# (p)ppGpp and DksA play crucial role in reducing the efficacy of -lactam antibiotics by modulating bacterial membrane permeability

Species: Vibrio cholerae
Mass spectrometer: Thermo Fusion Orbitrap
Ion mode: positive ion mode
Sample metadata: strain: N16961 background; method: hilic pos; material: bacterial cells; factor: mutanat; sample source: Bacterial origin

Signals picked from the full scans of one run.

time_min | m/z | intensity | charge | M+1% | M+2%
9.71 | 132.150 | 5.8e3 | - | - | -
9.71 | 596.703 | 5.7e3 | - | - | -
9.71 | 306.264 | 5.6e3 | - | - | -
9.71 | 125.043 | 5.5e3 | - | - | -
9.74 | 263.249 | 9.0e3 | - | - | -
9.74 | 270.829 | 8.0e3 | - | - | -
9.74 | 536.603 | 6.9e3 | - | - | -
9.80 | 195.123 | 9.4e3 | - | - | -
9.80 | 372.319 | 6.0e3 | - | - | -
9.83 | 175.133 | 1.3e4 | - | - | -
9.83 | 246.790 | 6.0e3 | - | - | -
9.86 | 71.086 | 1.4e4 | - | - | -
9.89 | 200.128 | 5.3e3 | - | - | -
9.89 | 496.603 | 5.2e3 | - | - | -
9.98 | 408.723 | 7.1e3 | - | - | -
9.98 | 436.647 | 6.2e3 | - | - | -
10.01 | 172.851 | 6.9e3 | - | - | -
10.04 | 376.683 | 1.1e4 | - | - | -
10.04 | 588.651 | 5.5e3 | - | - | -
10.07 | 195.123 | 7.6e3 | - | - | -
10.10 | 450.720 | 7.0e3 | - | - | -
10.12 | 508.679 | 5.3e3 | - | - | -
10.15 | 374.744 | 6.1e3 | - | - | -
10.18 | 374.686 | 7.2e3 | - | - | -
10.18 | 570.680 | 6.3e3 | - | - | -
10.24 | 195.122 | 9.6e3 | - | - | -
10.24 | 276.832 | 8.4e3 | - | - | -
10.24 | 320.316 | 6.6e3 | - | - | -
10.27 | 94.930 | 5.7e4 | - | - | -
10.27 | 308.767 | 1.8e4 | - | - | -
10.27 | 494.606 | 5.3e3 | - | - | -
10.36 | 408.741 | 6.1e3 | - | - | -
10.36 | 218.943 | 5.5e3 | - | - | -
10.39 | 139.148 | 1.2e4 | - | - | -
10.45 | 268.831 | 9.7e3 | - | - | -
10.45 | 546.653 | 7.8e3 | - | - | -
10.45 | 486.553 | 6.0e3 | - | - | -
10.48 | 250.808 | 1.9e4 | - | - | -
10.48 | 188.825 | 1.1e4 | - | - | -
10.51 | 572.677 | 6.0e3 | - | - | -
